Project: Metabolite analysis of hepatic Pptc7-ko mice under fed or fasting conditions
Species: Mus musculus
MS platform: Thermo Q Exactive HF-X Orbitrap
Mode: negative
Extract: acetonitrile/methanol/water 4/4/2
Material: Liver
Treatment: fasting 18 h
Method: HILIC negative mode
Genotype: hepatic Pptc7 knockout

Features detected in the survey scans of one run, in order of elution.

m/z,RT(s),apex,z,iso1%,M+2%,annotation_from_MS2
354.072,700,1.9e7,1,8,2,
96.959,700,9.1e6,-,-,-,
434.813,700,6.4e6,1,22,8,
392.857,700,5.2e6,1,13,-,
174.946,701,1.5e8,-,-,-,
316.116,701,2.7e7,1,11,2,
374.846,701,1.5e7,1,15,9,
175.946,701,7.5e6,-,-,-,
274.872,701,5.2e6,-,-,-,
252.924,703,8.5e7,-,-,-,
234.913,703,4.8e7,-,-,-,
312.891,703,3.2e7,-,-,-,
330.901,703,2.4e7,1,16,8,
390.868,703,8.7e6,-,-,-,
253.923,703,8.5e6,1,19,-,
254.921,703,5.7e6,-,-,-,
176.943,703,5.3e6,-,-,-,
294.880,703,5.2e6,-,-,-,
189.051,704,5.4e6,1,8,-,
408.879,705,8.2e6,-,-,-,
348.912,705,7.0e6,-,-,-,
194.905,705,1.9e7,-,-,-,
522.033,705,5.1e6,1,18,-,
230.529,706,5.8e7,2,15,-,
269.518,706,2.7e7,2,19,-,
462.067,706,1.9e7,1,15,3,C14H18N5O11P [M-H]-
308.507,706,1.4e7,2,24,-,
310.902,706,7.8e6,-,-,-,
260.513,706,7.2e6,2,18,-,
292.891,706,5.5e6,-,-,-,
84.950,706,5.2e6,-,-,-,
232.924,707,2.2e7,-,-,-,
235.953,708,1.2e7,-,-,-,
313.931,708,5.4e6,-,-,-,
428.026,708,5.3e6,1,12,3,
611.145,710,4.3e7,1,25,11,
305.068,711,7.8e7,2,25,-,
172.957,711,5.7e7,-,-,-,
154.947,711,7.8e6,-,-,-,
306.066,711,6.4e6,2,18,-,
173.957,711,5.8e6,1,14,4,
649.101,711,1.1e7,1,23,17,
324.046,712,1.1e7,2,26,-,
146.965,712,5.4e6,-,-,-,
162.939,713,6.5e6,-,-,-,
154.061,717,6.6e6,1,8,-,C6H9N3O2 [M-H]-
156.863,718,1.1e7,1,5,7,
159.964,718,6.4e6,-,-,-,
142.974,718,6.3e6,-,-,-,
156.990,719,6.8e8,1,4,8,
352.945,719,5.9e7,1,8,20,
450.922,719,3.4e7,1,10,27,
254.968,719,3.3e7,1,7,14,
548.899,719,1.2e7,1,12,35,
336.971,723,1.5e7,1,9,14,
434.948,723,1.1e7,1,10,22,
238.994,728,1.4e7,-,-,-,
418.974,728,5.8e6,1,11,15,
320.997,729,1.7e7,1,8,6,
143.990,729,7.5e6,1,2,-,
403.000,730,1.0e7,1,11,8,
141.016,731,6.9e8,1,4,1,
223.019,731,6.0e7,1,7,1,
305.023,731,3.7e7,1,8,2,
387.026,731,1.6e7,1,12,3,
124.001,731,6.8e6,1,4,-,
127.000,731,6.1e6,1,4,-,
469.029,731,5.1e6,1,14,-,
140.011,773,4.1e7,-,-,-,
78.958,773,9.1e6,-,-,-,
217.989,773,5.2e6,-,-,-,
242.080,855,2.8e7,1,8,1,C7H17NO6P-
168.042,856,1.9e7,1,4,-,C4H11NO4P-
313.931,856,2.3e7,-,-,-,
235.953,856,2.1e7,-,-,-,
208.934,919,1.1e7,-,-,-,
232.924,960,8.8e7,-,-,-,
292.891,960,3.3e7,-,-,-,
371.868,960,8.6e6,-,-,-,
154.947,965,1.5e7,-,-,-,
293.891,972,6.6e6,-,-,-,
370.869,973,3.4e7,-,-,-,
292.946,973,1.4e7,-,-,-,
391.908,973,9.7e6,-,-,-,
234.921,973,9.5e6,-,-,-,
312.898,973,7.0e6,-,-,-,
372.865,973,6.0e6,-,-,-,
508.813,988,7.4e6,-,-,-,
172.957,990,1.4e8,-,-,-,
430.835,998,1.1e7,-,-,-,
174.954,998,9.9e6,-,-,-,
173.957,1017,1.4e7,-,-,-,
311.901,1029,1.0e7,-,-,-,
145.097,1038,2.3e7,1,6,-,
131.082,1038,1.5e7,1,6,-,
310.902,1044,4.9e7,-,-,-,
156.000,1058,8.6e6,-,-,-,
286.912,1058,5.4e6,-,-,-,
233.924,1065,1.4e7,-,-,-,
155.001,1085,1.7e8,1,2,-,
232.979,1085,2.6e7,-,-,-,
156.998,1107,6.5e6,-,-,-,
94.980,1158,2.6e7,-,-,-,
172.957,1327,5.6e7,-,-,-,
173.957,1327,5.8e6,1,14,5,
232.924,1328,2.9e8,-,-,-,
310.902,1328,1.9e8,-,-,-,
292.946,1328,5.0e7,-,-,-,
233.924,1328,4.3e7,1,11,7,
311.901,1328,3.9e7,-,-,-,
234.921,1328,3.1e7,-,-,-,
312.898,1328,2.6e7,-,-,-,
294.888,1328,2.2e7,-,-,-,
434.861,1328,1.6e7,1,26,-,
430.835,1328,1.1e7,1,33,24,
572.805,1328,5.9e6,1,41,32,
494.828,1328,5.3e6,-,-,-,
294.942,1328,5.3e6,-,-,-,
292.891,1328,1.6e8,-,-,-,
370.869,1328,6.1e7,1,25,-,
293.891,1328,3.1e7,1,6,2,
154.947,1328,9.9e6,-,-,-,
293.945,1328,7.4e6,-,-,-,
352.858,1328,6.7e6,1,25,-,
112.985,1329,7.4e6,-,-,-,
372.865,1330,1.1e7,-,-,-,
255.233,1333,2.8e7,-,-,-,
283.264,1337,1.8e7,-,-,-,
82.953,1341,1.0e7,-,-,-,
374.894,1350,7.2e6,-,-,-,
314.928,1370,1.1e7,-,-,-,
143.991,1370,7.6e6,1,3,-,
146.965,1377,6.7e7,1,0,-,
